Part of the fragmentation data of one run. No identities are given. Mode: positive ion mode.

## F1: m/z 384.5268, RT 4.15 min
Large (above 33% of base peak)	70.0128	101.0259	110.0290	155.0577	217.0931	235.0957	259.1146	266.1050	315.1356	363.1665
Medium (8-33%)	183.1187	207.0978	237.0989	249.0784

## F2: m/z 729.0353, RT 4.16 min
Large (above 33% of base peak)	323.1580	527.2778
Medium (8-33%)	120.0409	205.0922	212.1137	226.0963	229.1314	278.1311	388.1595	430.2181	493.2357	528.2800	673.3430	681.3483

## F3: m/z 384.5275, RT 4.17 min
Large (above 33% of base peak)	101.0262	110.0293	155.0582	217.0938	259.1158	266.1053	363.1636
Medium (8-33%)	70.0131	183.1203	207.0968	235.0971	249.0756	315.1350	345.1565

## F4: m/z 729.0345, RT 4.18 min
Large (above 33% of base peak)	205.0919	226.0935	323.1555	527.2797
Medium (8-33%)	120.0397	229.1307	278.1316	380.1654	395.2183	428.2021	430.2225	493.2297	528.2836	690.3545

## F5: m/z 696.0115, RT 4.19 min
Large (above 33% of base peak)	331.1436	428.2052
Medium (8-33%)	70.0128	120.0386	195.0831	226.0959	229.1302	244.1097	296.1440	314.1192	323.1578	341.1694	395.2204	429.2088

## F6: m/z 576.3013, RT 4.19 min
Large (above 33% of base peak)	183.1194	211.1182	213.0978	217.0925	251.1291	314.1549	326.1924
Medium (8-33%)	110.0277	120.0394	223.1299	266.1037	363.1670	419.7126	573.3126

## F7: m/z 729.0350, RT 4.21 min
Large (above 33% of base peak)	205.0919	323.1564	527.2798
Medium (8-33%)	120.0400	195.0865	226.0933	229.1311	244.1060	388.1577	410.1936	430.2224	528.2791	541.7613	690.3492

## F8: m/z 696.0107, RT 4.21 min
Large (above 33% of base peak)	428.2059
Medium (8-33%)	120.0393	183.1189	195.0852	212.1127	226.0949	229.1291	244.1088	296.1437	323.1572	331.1486	332.1478	395.2210	429.2080

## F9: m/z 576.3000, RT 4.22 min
Large (above 33% of base peak)	116.0291	183.1197	211.1178	213.0969	217.0929	223.1302	251.1283	266.1033	314.1545	363.1647
Medium (8-33%)	70.0136	110.0285	120.0397	326.1940

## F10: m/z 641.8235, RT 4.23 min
Large (above 33% of base peak)	217.0944	314.1553	428.2055
Medium (8-33%)	70.0133	110.0293	183.1201	195.0849	226.0960	229.1303	266.1008	269.0885	363.1637	397.1541	485.7373

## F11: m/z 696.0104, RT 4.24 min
Large (above 33% of base peak)	331.1467	428.2052
Medium (8-33%)	70.0139	120.0409	212.1110	226.0952	229.1294	244.1039	296.1446	323.1568	388.1617	395.2216	429.2096	493.2379

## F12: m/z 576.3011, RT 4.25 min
Large (above 33% of base peak)	213.0981	217.0938	223.1317	251.1288	266.1043	314.1560	326.1928	363.1657
Medium (8-33%)	110.0287	120.0392	183.1191	211.1178	229.1314	419.7092

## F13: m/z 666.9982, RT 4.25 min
Large (above 33% of base peak)	244.1072	341.1683
Medium (8-33%)	116.0312	120.0405	195.0855	229.1281	235.0970	245.1068	296.1391	342.1709	363.1647	388.1609	395.2140	473.2709

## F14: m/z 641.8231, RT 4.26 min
Large (above 33% of base peak)	217.0939	314.1554	428.2075
Medium (8-33%)	120.0391	226.0949	229.1321	235.0928	269.0870	315.1601	331.1472	363.1680	380.1588	419.7122	573.3130

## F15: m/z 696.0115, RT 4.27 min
Large (above 33% of base peak)	428.2068
Medium (8-33%)	120.0408	195.0863	217.0601	226.0972	229.1300	234.0874	245.1055	323.1579	331.1482	341.1690	342.1678	395.2187	429.2095

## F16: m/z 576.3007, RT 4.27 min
Large (above 33% of base peak)	110.0294	211.1166	213.0978	217.0928	223.1309	251.1297	314.1583	326.1923	363.1642
Medium (8-33%)	116.0293	120.0408	229.1325	266.1050	573.3113

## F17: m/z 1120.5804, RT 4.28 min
Large (above 33% of base peak)	1120.5808
Medium (8-33%)	365.2102	480.2762	481.2802
Small (below 8%)	245.0928	337.2118	344.1639	366.2063	428.2050	473.2360	502.2560	583.3246	725.4240	926.4876

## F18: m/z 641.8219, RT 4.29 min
Large (above 33% of base peak)	217.0942	314.1549
Medium (8-33%)	120.0412	183.1194	226.0923	229.1332	266.1035	269.0891	323.1553	363.1652	380.1586	397.1571	428.2054	573.3173

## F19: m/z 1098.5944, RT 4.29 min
Large (above 33% of base peak)	365.2077	480.2767	481.2777
Medium (8-33%)	337.2098	344.1657	366.2104	399.1902	472.2369	609.3398	724.4086	926.5068
Small (below 8%)	245.1036	527.2856	725.4104

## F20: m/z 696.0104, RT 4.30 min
Large (above 33% of base peak)	120.0404	428.2072
Medium (8-33%)	70.0137	195.0847	212.1142	217.0606	226.0946	229.1307	278.1297	323.1573	331.1486	388.1614	429.2055	493.2302

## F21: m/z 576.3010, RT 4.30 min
Large (above 33% of base peak)	183.1196	211.1187	213.0983	217.0946	223.1291	251.1285	266.1065	314.1552	363.1664
Medium (8-33%)	110.0283	116.0299	120.0402	229.1287	326.1924

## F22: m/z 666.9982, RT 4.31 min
Large (above 33% of base peak)	197.1013	244.1060	326.2076	341.1672	473.2715
Medium (8-33%)	116.0281	120.0394	169.1011	226.0948	229.1307	245.1093	312.1762	342.1714	354.2064

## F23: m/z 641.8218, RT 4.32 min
Large (above 33% of base peak)	217.0926	314.1548	363.1627	428.2045
Medium (8-33%)	101.0275	226.0954	229.1330	269.0866	315.1569	331.1497	380.1667	397.1576	405.7181	573.3127

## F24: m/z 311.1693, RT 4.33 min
Large (above 33% of base peak)	209.0899
Medium (8-33%)	111.0009	149.0240	152.9127	153.0211	170.9239	191.0788	210.0964	237.0892
Small (below 8%)	98.9311	108.9870	110.0290	188.9376	194.9737

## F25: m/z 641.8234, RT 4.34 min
Large (above 33% of base peak)	217.0932	314.1544	428.2046	517.2549
Medium (8-33%)	110.0284	183.1210	226.0944	229.1330	269.0870	315.1555	331.1524	363.1656	397.1536	573.3101

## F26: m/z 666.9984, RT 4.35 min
Large (above 33% of base peak)	244.1050	341.1687
Medium (8-33%)	120.0391	129.0632	227.0780	229.1297	235.0960	245.1053	296.1446	326.2046	342.1715	360.1777	367.2243	473.2694

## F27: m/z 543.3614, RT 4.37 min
Large (above 33% of base peak)	254.1904	410.2797	525.3490
Medium (8-33%)	70.0130	134.0434	392.2700	411.2848	493.3249	526.3530
Small (below 8%)	116.0306	142.0491	255.1918	277.1960	480.2209

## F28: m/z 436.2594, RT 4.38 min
Large (above 33% of base peak)	436.2605
Medium (8-33%)	142.0112	335.2071
Small (below 8%)	70.0129	83.9962	110.0292	129.0636	183.1184	221.0739	266.1035	316.2099	363.1627	418.2464	434.2129

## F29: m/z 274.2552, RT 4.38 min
Large (above 33% of base peak)	274.2546
Medium (8-33%)	98.9302	129.0658	182.0684	256.2442
Small (below 8%)	70.0136	88.0254	110.0279	116.9459	203.0586

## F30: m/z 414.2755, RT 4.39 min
Large (above 33% of base peak)	120.0249	378.2523	396.2664
Medium (8-33%)	74.0091	95.0406	102.0101	110.0278	121.0614	135.0800	147.0804	259.1848	277.1967	350.2534	397.2672

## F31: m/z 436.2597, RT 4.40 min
Large (above 33% of base peak)	376.2489	436.2604
Medium (8-33%)	101.0255	110.0294	129.0637	377.2523	394.2618
Small (below 8%)	86.0482	155.0556	211.1182	221.0800	229.1299	310.1222	413.1492

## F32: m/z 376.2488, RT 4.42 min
Large (above 33% of base peak)	376.2487
Medium (8-33%)	209.1020	275.1565	292.1846	293.1709	302.1699
Small (below 8%)	125.0307	208.1178	210.1047	218.1031	276.1593	294.1725	303.1728	358.2357

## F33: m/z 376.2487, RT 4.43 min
Large (above 33% of base peak)	376.2486
Medium (8-33%)	209.1021	275.1569	292.1844	293.1707	302.1697
Small (below 8%)	125.0311	126.0159	208.1195	218.1046	219.0888	276.1590	303.1719	358.2380

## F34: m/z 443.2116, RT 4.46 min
Large (above 33% of base peak)	110.0287	116.0292	266.1415	395.1929
Medium (8-33%)	70.0133	129.0631	155.0563	248.1274	274.1331	298.1385	312.1391	320.1537	371.6768	377.1816

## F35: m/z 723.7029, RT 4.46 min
Large (above 33% of base peak)	205.0922	323.1555	527.2788
Medium (8-33%)	120.0403	226.0968	269.0869	398.2310	410.1951	430.2223	485.2344	526.2670	528.2834	673.3384	682.3574

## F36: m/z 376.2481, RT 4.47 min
Large (above 33% of base peak)	376.2490
Medium (8-33%)	209.1033	218.1048	275.1578	292.1846	293.1688	302.1703
Small (below 8%)	110.0296	125.0324	208.1173	210.0900	276.1583	294.1679	303.1758

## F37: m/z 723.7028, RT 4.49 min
Large (above 33% of base peak)	205.0910	323.1554	527.2783	528.2827
Medium (8-33%)	120.0399	212.1123	226.0945	295.1588	380.1584	397.1568	398.2305	485.2365	673.3422	682.3526

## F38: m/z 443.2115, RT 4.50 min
Large (above 33% of base peak)	70.0127	110.0286	116.0296	266.1389	371.6790
Medium (8-33%)	129.0639	155.0586	182.0786	217.1089	247.1105	274.1348	298.1374	377.1812	395.1926

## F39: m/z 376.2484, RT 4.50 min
Large (above 33% of base peak)	376.2491
Medium (8-33%)	209.1026	218.1049	275.1545	292.1838	293.1737	302.1688
Small (below 8%)	84.0323	110.0291	208.1163	219.0894	294.1740	303.1754	358.2377

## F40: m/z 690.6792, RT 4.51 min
Large (above 33% of base peak)	428.2050
Medium (8-33%)	120.0410	212.1136	226.0928	229.1293	269.0855	323.1568	331.1476	380.1633	397.1541	429.2062	485.2331	673.3395	682.8565

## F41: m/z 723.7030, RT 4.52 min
Large (above 33% of base peak)	120.0407	205.0904	323.1565	430.2195	527.2779	528.2806
Medium (8-33%)	212.1133	226.0955	269.0865	380.1617	485.2379	485.7368	673.3473	682.8562

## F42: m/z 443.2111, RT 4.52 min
Large (above 33% of base peak)	110.0288	116.0298
Medium (8-33%)	70.0138	111.0322	120.0413	217.1066	235.1071	266.1403	274.1349	298.1392	320.1487	371.6762	377.1808	395.1928

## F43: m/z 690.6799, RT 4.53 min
Large (above 33% of base peak)	331.1451	428.2056
Medium (8-33%)	120.0413	195.0836	212.1130	226.0956	229.1316	269.0870	278.1309	323.1573	397.1533	429.2054	485.2369	673.3386

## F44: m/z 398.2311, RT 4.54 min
Large (above 33% of base peak)	398.2316
Medium (8-33%)	110.0289
Small (below 8%)	70.0127	83.9930	84.0307	86.0472	115.9176	133.9357	157.0676	223.1312	227.0758	229.1318	236.0583	297.1501

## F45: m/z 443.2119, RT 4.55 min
Large (above 33% of base peak)	110.0288	116.0292	266.1431	274.1343	371.6783	377.1822
Medium (8-33%)	70.0130	120.0404	129.0636	182.0805	217.1080	298.1383	312.1377	395.1944

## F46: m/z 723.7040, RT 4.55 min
Large (above 33% of base peak)	205.0915	226.0937	323.1560	527.2785	528.2842
Medium (8-33%)	120.0406	212.1129	269.0870	397.1537	430.2231	632.8193	673.3444	682.3563	682.8585

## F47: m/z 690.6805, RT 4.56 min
Large (above 33% of base peak)	331.1459	428.2045
Medium (8-33%)	120.0409	212.1140	217.0581	226.0948	229.1317	269.0850	323.1573	380.1595	429.2061	485.2363	673.3472	682.3498

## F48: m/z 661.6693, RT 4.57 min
Large (above 33% of base peak)	244.1067	341.1679
Medium (8-33%)	120.0400	245.1078	269.0861	278.1294	296.1423	342.1690	360.1802	380.1624	395.2194	397.1574	526.2647
Small (below 8%)	632.8188

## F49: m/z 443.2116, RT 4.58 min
Large (above 33% of base peak)	70.0133	110.0291	116.0287
Medium (8-33%)	115.0442	129.0639	217.1080	247.1104	266.1402	274.1339	298.1410	371.6806	372.1798	377.1814	395.1925

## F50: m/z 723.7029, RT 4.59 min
Large (above 33% of base peak)	205.0911	269.0882	323.1562	380.1596	527.2789	528.2817
Medium (8-33%)	120.0400	226.0954	295.1605	430.2201	471.2369	485.2344	673.3411	682.8544

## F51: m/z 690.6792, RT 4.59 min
Large (above 33% of base peak)	331.1470	428.2073
Medium (8-33%)	120.0402	195.0850	226.0914	229.1295	269.0864	323.1558	380.1622	397.1570	429.2081	632.8181	673.3423	682.3582

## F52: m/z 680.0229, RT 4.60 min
Large (above 33% of base peak)	120.0403	205.0900	365.1220	419.7173	527.2791	616.8297
Medium (8-33%)	226.0942	230.0896	323.1544	363.1682	395.2168	405.7119	430.2219	617.3365

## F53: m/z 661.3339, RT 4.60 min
Large (above 33% of base peak)	244.1059	341.1678
Medium (8-33%)	104.0095	120.0399	227.0785	245.0987	269.0874	278.1304	342.1708	360.1772	363.1632	397.1521	485.2334	533.7620

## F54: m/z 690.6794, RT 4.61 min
Large (above 33% of base peak)	331.1475	428.2068
Medium (8-33%)	120.0403	212.1135	226.0937	229.1309	269.0884	323.1549	397.1535	429.2072	485.2388	632.8207	673.3440	682.8555

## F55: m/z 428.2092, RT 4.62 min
Large (above 33% of base peak)	410.2815
Medium (8-33%)	70.0128	110.0288	116.0309	134.0434	217.0927	266.1088	269.0882	277.2003	363.1655	380.1628	380.6656	397.1553	411.2841

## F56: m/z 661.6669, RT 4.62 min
Large (above 33% of base peak)	244.1071	341.1689
Medium (8-33%)	120.0399	245.1062	269.0869	296.1427	342.1715	380.1626	395.2205	397.1542	485.2348
Small (below 8%)	70.0125	380.6633	624.3173

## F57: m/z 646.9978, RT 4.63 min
Large (above 33% of base peak)	331.1478	337.0924	428.2056
Medium (8-33%)	120.0408	212.1117	266.1028	315.1370	363.1675	419.7091	420.2151	429.2085	468.2386	616.8301	628.2986

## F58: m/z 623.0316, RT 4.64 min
Large (above 33% of base peak)	540.0031	623.0325
Medium (8-33%)	331.9396	393.9611	413.9667	415.9643	455.9796	475.9875	477.9838	558.0148
Small (below 8%)	289.9245	351.9481	457.9789	541.0048

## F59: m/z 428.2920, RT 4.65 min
Large (above 33% of base peak)	134.0435	410.2812
Medium (8-33%)	70.0128	110.0287	116.0296	217.0914	269.0855	277.1983	302.1285	363.1666	380.1612	391.1602	397.1542	411.2815

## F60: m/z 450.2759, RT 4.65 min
Large (above 33% of base peak)	450.2763
Medium (8-33%)	70.0127	110.0293
Small (below 8%)	155.0502	184.0768	235.0977	240.1112	249.0777	266.1063	273.0927	288.1317	311.2306	375.1798	377.2054

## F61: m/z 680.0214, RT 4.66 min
Large (above 33% of base peak)	205.0906	226.0950	323.1535	527.2775	616.8315
Medium (8-33%)	70.0138	120.0400	212.1135	266.1021	363.1634	419.7122	430.2170	528.2816	673.3466

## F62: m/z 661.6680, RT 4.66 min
Large (above 33% of base peak)	244.1083	341.1689
Medium (8-33%)	70.0130	120.0407	147.0407	245.1043	269.0847	278.1332	296.1443	342.1729	395.2176	397.1526	485.2370
Small (below 8%)	377.2054

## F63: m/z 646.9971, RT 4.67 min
Large (above 33% of base peak)	266.1039	331.1489	428.2076	429.2065
Medium (8-33%)	120.0399	226.0940	278.1320	323.1559	337.0897	363.1696	419.7126	558.2908	617.3331	628.2870

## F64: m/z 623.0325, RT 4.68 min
Large (above 33% of base peak)	477.9830	540.0024	623.0333
Medium (8-33%)	393.9603	413.9669	415.9622	455.9807	475.9887	541.0056	558.0133
Small (below 8%)	331.9400	351.9469	457.9737	478.9848

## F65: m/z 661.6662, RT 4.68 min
Large (above 33% of base peak)	244.1061	341.1675
Medium (8-33%)	120.0413	147.0409	245.1034	269.0849	342.1703	344.1713	360.1808	380.1606	395.2188	397.1562	485.2393	632.8087

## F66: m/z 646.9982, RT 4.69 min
Large (above 33% of base peak)	337.0876	428.2058
Medium (8-33%)	120.0411	212.1148	226.0933	266.1044	296.1431	323.1559	331.1453	363.1692	420.2152	429.2057	616.8289	617.3277

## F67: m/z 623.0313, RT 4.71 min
Large (above 33% of base peak)	540.0027	623.0323
Medium (8-33%)	331.9396	393.9609	413.9672	415.9631	455.9790	475.9866	477.9832	541.0045	558.0139
Small (below 8%)	289.9256	351.9459	457.9765

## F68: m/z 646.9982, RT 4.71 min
Large (above 33% of base peak)	120.0407	331.1459	337.0901	428.2047	616.8300
Medium (8-33%)	195.0863	226.0920	266.1031	278.1306	323.1572	363.1686	429.2071	607.8304	628.2896

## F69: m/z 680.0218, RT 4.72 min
Large (above 33% of base peak)	120.0400	205.0913	323.1559	527.2750	616.8268
Medium (8-33%)	226.0940	266.1057	363.1654	365.1244	419.7115	420.2062	430.2197	528.2802	567.2967

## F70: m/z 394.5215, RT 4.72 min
Large (above 33% of base peak)	110.0277	121.0603	277.1986
Medium (8-33%)	95.0390	129.0641	135.0794	147.0797	148.0246	149.0970	223.1313	251.1278	259.1873	361.1830	378.2541

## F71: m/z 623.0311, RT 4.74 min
Large (above 33% of base peak)	477.9839	540.0026	623.0314
Medium (8-33%)	393.9594	413.9672	415.9636	455.9812	475.9858	541.0060	558.0148
Small (below 8%)	289.9259	331.9387	349.9503	351.9449

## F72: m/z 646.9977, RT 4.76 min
Large (above 33% of base peak)	266.1027	337.0888	428.2058
Medium (8-33%)	120.0414	278.1311	296.1428	331.1470	363.1636	395.2210	419.7123	429.2088	558.2885	616.8284	628.2927

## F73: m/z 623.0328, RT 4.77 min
Large (above 33% of base peak)	540.0037	623.0319
Medium (8-33%)	331.9380	393.9599	413.9683	415.9635	455.9811	475.9872	477.9838	541.0024	558.0135
Small (below 8%)	289.9250	351.9464	353.9414

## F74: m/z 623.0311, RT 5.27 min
Large (above 33% of base peak)	477.9824	540.0020	558.0141	623.0315
Medium (8-33%)	331.9415	393.9599	413.9673	415.9628	455.9789	475.9865	541.0055
Small (below 8%)	351.9491	353.9412	457.9778

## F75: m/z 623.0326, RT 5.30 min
Large (above 33% of base peak)	540.0029	623.0319
Medium (8-33%)	331.9397	393.9592	413.9673	415.9618	455.9789	475.9872	477.9839	541.0077	558.0145
Small (below 8%)	289.9242	351.9498	353.9431

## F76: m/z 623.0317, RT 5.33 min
Large (above 33% of base peak)	477.9835	540.0035	558.0154	623.0315
Medium (8-33%)	331.9401	393.9619	413.9670	415.9632	455.9813	475.9888	541.0079
Small (below 8%)	289.9208	351.9473	457.9745

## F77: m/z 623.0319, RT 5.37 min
Large (above 33% of base peak)	477.9826	540.0027	623.0314
Medium (8-33%)	331.9368	351.9455	393.9607	413.9661	415.9635	455.9803	475.9883	541.0048	558.0141
Small (below 8%)	289.9235	457.9783

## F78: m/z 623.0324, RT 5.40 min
Large (above 33% of base peak)	477.9847	540.0018	623.0317
Medium (8-33%)	331.9411	393.9595	413.9674	415.9650	455.9802	475.9879	541.0067	558.0114
Small (below 8%)	289.9229	351.9478	478.9846

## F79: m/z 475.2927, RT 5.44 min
Large (above 33% of base peak)	251.0249	307.0938	363.1610
Medium (8-33%)	252.0250	308.0948	364.1622	473.3391
Small (below 8%)	128.9128	173.0593	233.1051	321.2216	419.2267

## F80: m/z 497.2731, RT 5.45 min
Large (above 33% of base peak)	497.2757
Medium (8-33%)	441.2063	442.2075
Small (below 8%)	104.9483	237.0960	251.0760	267.0962	268.9803	284.0963	411.2481

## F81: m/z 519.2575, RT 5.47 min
Large (above 33% of base peak)	519.2578
Medium (8-33%)	517.3671
Small (below 8%)	104.9471	110.0284	116.0310	128.9142	160.9991	162.9912	169.1014	175.0023	186.9655	297.0851	307.0886	311.1646

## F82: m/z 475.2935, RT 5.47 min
Large (above 33% of base peak)	251.0246	307.0928	363.1596	473.3395
Medium (8-33%)	252.0295	308.0961	364.1647	419.2299
Small (below 8%)	104.9507	147.0828	250.9893	309.1052	335.1710	381.1722

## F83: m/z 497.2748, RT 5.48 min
Large (above 33% of base peak)	497.2757
Medium (8-33%)	104.9491	441.2097
Small (below 8%)	80.8989	110.0314	128.9131	134.9693	172.9500	186.9671	194.0596	239.1074	442.2087

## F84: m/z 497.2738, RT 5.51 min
Large (above 33% of base peak)	497.2748
Medium (8-33%)	104.9496	441.2089
Small (below 8%)	128.9203	186.9637	235.0233	293.1526	353.0742	365.1736	442.2130	495.2591

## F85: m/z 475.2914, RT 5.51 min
Large (above 33% of base peak)	251.0250	307.0937	363.1613
Medium (8-33%)	252.0307	308.0999	364.1629	473.3415
Small (below 8%)	174.9865	186.9643	228.9566	309.0984	365.1661	419.2292	420.2304

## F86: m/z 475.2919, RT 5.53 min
Large (above 33% of base peak)	251.0247	307.0928	363.1595
Medium (8-33%)	252.0284	308.0945	364.1640
Small (below 8%)	253.0302	309.0988	365.1622	419.2282	420.2324	473.3413

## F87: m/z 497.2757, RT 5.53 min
Large (above 33% of base peak)	497.2747
Medium (8-33%)	441.2086
Small (below 8%)	104.9471	128.9133	181.0519	186.9695	251.0370	308.0923	309.1020	337.0925	364.1679	442.2117	459.2206	495.3054

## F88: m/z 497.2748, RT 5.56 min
Large (above 33% of base peak)	497.2750
Medium (8-33%)	441.2090
Small (below 8%)	104.9458	128.9128	143.0492	159.0840	186.9638	229.1281	253.0347	309.1072	365.1598	385.1467	442.2150	443.2131

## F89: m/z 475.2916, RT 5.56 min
Large (above 33% of base peak)	251.0255	307.0934	363.1600
Medium (8-33%)	252.0299	308.0969	364.1640
Small (below 8%)	269.0371	365.1649	419.2283	473.3355

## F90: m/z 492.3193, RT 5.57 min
Large (above 33% of base peak)	307.0930	363.1596
Medium (8-33%)	251.0263	308.0976	364.1642	419.2261	441.2089
Small (below 8%)	104.9494	128.9138	186.9643	217.1064	325.1011	365.1665	420.2297

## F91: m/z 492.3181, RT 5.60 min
Large (above 33% of base peak)	307.0932	363.1607
Medium (8-33%)	104.9499	120.0400	251.0256	263.1200	308.1064	364.1644	419.2282	441.2080
Small (below 8%)	147.0826	176.0332	186.9689	231.0456

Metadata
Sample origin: Xenorhabdus hominickii
Mass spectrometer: impact HD
This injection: setting: growth temperature 30 C; strain: DSM 17903; medium: DSMZ medium 535; extract: methanol
Title: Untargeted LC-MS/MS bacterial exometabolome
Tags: Natural products
Repository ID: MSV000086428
